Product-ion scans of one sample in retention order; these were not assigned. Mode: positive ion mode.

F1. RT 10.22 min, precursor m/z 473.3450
69.0708	5
74.0968	13
80.9481	5
125.0883	3
135.1062	3
166.9315	5
217.7708	16
303.3234	6
327.7087	4
409.1750	25
415.3018	19
436.0080	4
443.3828	3
473.3416	100

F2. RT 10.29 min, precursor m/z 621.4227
74.0970	100
147.1856	9
183.1622	56
185.1592	14

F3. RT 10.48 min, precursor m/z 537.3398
74.0969	19
108.8974	3
169.1557	3
282.2788	4
537.3423	100

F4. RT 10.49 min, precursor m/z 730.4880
74.0970	100
147.1852	12
183.1623	92
185.1593	16
292.2288	6

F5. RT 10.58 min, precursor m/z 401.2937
74.0971	100
183.1627	11
343.1308	5
343.2220	17

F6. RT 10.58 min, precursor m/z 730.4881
74.0970	100
147.1853	15
183.1624	87
185.1591	15
292.2297	4

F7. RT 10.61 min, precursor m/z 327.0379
80.9484	100
89.0602	13
95.0164	6
142.9387	38
269.0794	70

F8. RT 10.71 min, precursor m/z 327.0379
77.0057	4
80.9484	100
95.0162	7
142.9385	41
269.0795	84
269.1129	4

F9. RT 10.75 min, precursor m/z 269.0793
57.0705	4
142.9387	100
185.1315	4
269.0793	44

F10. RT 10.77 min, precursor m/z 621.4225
74.0970	100
147.1857	9
183.1622	48
185.1595	12

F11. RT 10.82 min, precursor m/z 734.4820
74.0970	100
147.1854	14
183.1623	49
185.1591	53

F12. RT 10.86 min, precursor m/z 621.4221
74.0970	100
147.1857	11
183.1624	54
185.1593	12

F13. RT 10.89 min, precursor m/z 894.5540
74.0970	82
147.1855	18
183.1623	100
185.1594	33
292.2286	8
294.2245	6
303.3184	5
401.2914	13
403.2915	24
405.2881	4

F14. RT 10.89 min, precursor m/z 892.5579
74.0970	75
147.1857	14
183.1624	100
185.1589	12
218.0025	6
292.2295	10
401.2934	23
403.2933	12

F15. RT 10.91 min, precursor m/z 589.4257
57.0705	4
74.0971	100
217.2690	11
589.4286	63

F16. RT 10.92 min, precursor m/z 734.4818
74.0970	100
147.1858	14
183.1623	50
185.1592	52
294.2244	5

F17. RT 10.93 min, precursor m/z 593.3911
74.0970	100
147.1851	6
183.1622	39
185.1597	11
310.3096	12

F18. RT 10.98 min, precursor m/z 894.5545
74.0970	88
147.1857	18
183.1623	100
185.1592	32
218.7958	4
292.2289	6
294.2242	5
401.2939	15
403.2910	21
405.2889	5

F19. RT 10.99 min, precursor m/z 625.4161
74.0970	100
147.1854	10
183.1622	25
185.1592	39

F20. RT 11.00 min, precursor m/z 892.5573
74.0970	78
147.1856	13
183.1624	100
185.1596	14
292.2284	7
401.2945	23
403.2906	14

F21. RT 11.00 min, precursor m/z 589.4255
57.0706	6
74.0971	100
308.2918	4
589.4326	23

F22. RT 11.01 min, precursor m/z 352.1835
58.0658	100
74.0970	60
96.0786	9
132.0553	24
134.0521	11

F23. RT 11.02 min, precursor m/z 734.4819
74.0971	100
147.1856	16
183.1625	55
185.1594	53
294.2263	5

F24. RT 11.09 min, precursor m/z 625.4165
74.0970	100
147.1858	10
183.1624	25
185.1594	35

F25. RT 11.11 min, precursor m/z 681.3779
74.0970	100
75.1003	5
132.0552	30
134.0522	13
183.1627	7
185.1592	6
243.1179	4
352.1830	4

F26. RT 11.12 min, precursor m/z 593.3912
73.0474	7
74.0970	100
91.0579	12
147.1849	4
183.1626	32
185.1594	10
285.0084	6
299.0590	4
310.3094	6
355.0688	4

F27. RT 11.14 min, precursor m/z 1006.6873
74.0970	100
183.1625	4
386.2725	12
459.3596	15

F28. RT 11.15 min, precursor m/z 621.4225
74.0970	100
147.1856	10
183.1624	57
185.1594	14

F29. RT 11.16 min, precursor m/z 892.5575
74.0970	91
147.1862	16
183.1623	100
185.1596	15
292.2267	9
401.2928	24
403.2929	16

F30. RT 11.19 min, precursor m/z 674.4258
74.0971	100
147.1854	13
169.8661	4
183.1623	62
185.1595	16
220.1234	12

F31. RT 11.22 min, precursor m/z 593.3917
68.9342	4
74.0971	100
147.1855	5
183.1624	46
185.1591	9
217.8683	7
217.8937	15
303.3257	7
310.3082	5
400.4089	5

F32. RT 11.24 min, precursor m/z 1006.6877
74.0970	100
386.2715	12
459.3617	25

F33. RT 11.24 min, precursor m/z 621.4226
74.0971	100
147.1857	10
183.1624	47
185.1594	12

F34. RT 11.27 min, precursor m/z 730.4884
74.0971	100
147.1858	14
183.1624	87
185.1594	18
292.2284	4

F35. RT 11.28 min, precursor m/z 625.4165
74.0970	100
147.1856	7
183.1624	27
185.1595	33
218.9006	10

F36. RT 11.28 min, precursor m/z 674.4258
57.0708	4
74.0970	100
147.1856	5
183.1622	66
185.1588	15
225.1358	8
268.2578	4
374.8673	5
577.0787	4
615.9012	5

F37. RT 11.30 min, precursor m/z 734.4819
57.0705	4
74.0970	100
142.1589	11
147.1853	12
183.1623	45
185.1593	45

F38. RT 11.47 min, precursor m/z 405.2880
65.9705	6
74.0971	100
75.0260	5
89.0871	5
146.1472	6
185.1594	6
205.9304	6
303.3073	11
303.3421	10
335.1764	6

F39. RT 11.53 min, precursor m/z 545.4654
74.0970	61
136.0666	32
139.9152	37
150.0693	33
159.9795	28
218.1003	100
218.1257	67
234.1690	32
260.7058	31
303.3250	40
330.3545	26
513.4343	54
513.5991	31

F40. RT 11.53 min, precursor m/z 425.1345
74.0968	5
217.9437	15
357.1472	100
398.1781	5

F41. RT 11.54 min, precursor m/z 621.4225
74.0971	100
129.8761	5
147.1856	6
183.1622	39
185.1594	13
217.1815	35
303.3224	8

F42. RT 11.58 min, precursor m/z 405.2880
60.0803	6
66.9778	6
74.0970	100
150.0760	7
185.1591	10
195.1088	8
337.7956	7

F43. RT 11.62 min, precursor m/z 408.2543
57.0707	10
74.0970	100
89.0602	7
335.1674	26

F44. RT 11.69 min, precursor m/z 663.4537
57.0706	21
327.0783	41
383.1405	50
439.2038	61
495.2661	100
551.3295	38
607.3937	10
663.4615	12

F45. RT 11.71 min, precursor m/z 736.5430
57.0706	13
74.0970	100
383.1408	5
439.2033	7
495.2658	11
551.3284	6

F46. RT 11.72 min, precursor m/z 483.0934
80.9482	17
89.0601	8
90.9772	5
321.3867	6
357.1469	100
403.3380	5
442.2994	15

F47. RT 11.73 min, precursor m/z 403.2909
74.0971	100
80.9484	15
82.9454	11
216.9240	5
243.1002	4

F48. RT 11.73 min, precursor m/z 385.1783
122.1225	7
182.8562	6
303.3132	7
385.1806	100

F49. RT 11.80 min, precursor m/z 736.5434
57.0706	16
74.0971	100
218.2634	4
439.2044	6
495.2662	11
551.3303	5

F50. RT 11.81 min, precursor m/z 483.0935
80.9482	18
129.9877	5
160.2018	5
275.2655	5
334.0305	5
357.1004	7
357.1469	100
411.4937	5
442.3032	6

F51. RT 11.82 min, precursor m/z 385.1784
62.9249	6
70.9912	5
74.0969	6
225.1269	7
303.3155	5
376.3622	6
385.1819	100

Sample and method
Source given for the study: environmental samples
Acquired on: Q Exactive HF
Preparation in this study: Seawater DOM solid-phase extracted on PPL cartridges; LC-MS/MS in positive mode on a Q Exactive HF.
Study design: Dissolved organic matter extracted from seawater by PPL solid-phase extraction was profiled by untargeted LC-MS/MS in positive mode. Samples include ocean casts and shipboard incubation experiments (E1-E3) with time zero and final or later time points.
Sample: method: LC-MS/MS positive mode, Q Exactive HF; material: seawater dissolved organic matter; extract: PPL solid-phase extraction; setting: incubation experiment E3
Dataset: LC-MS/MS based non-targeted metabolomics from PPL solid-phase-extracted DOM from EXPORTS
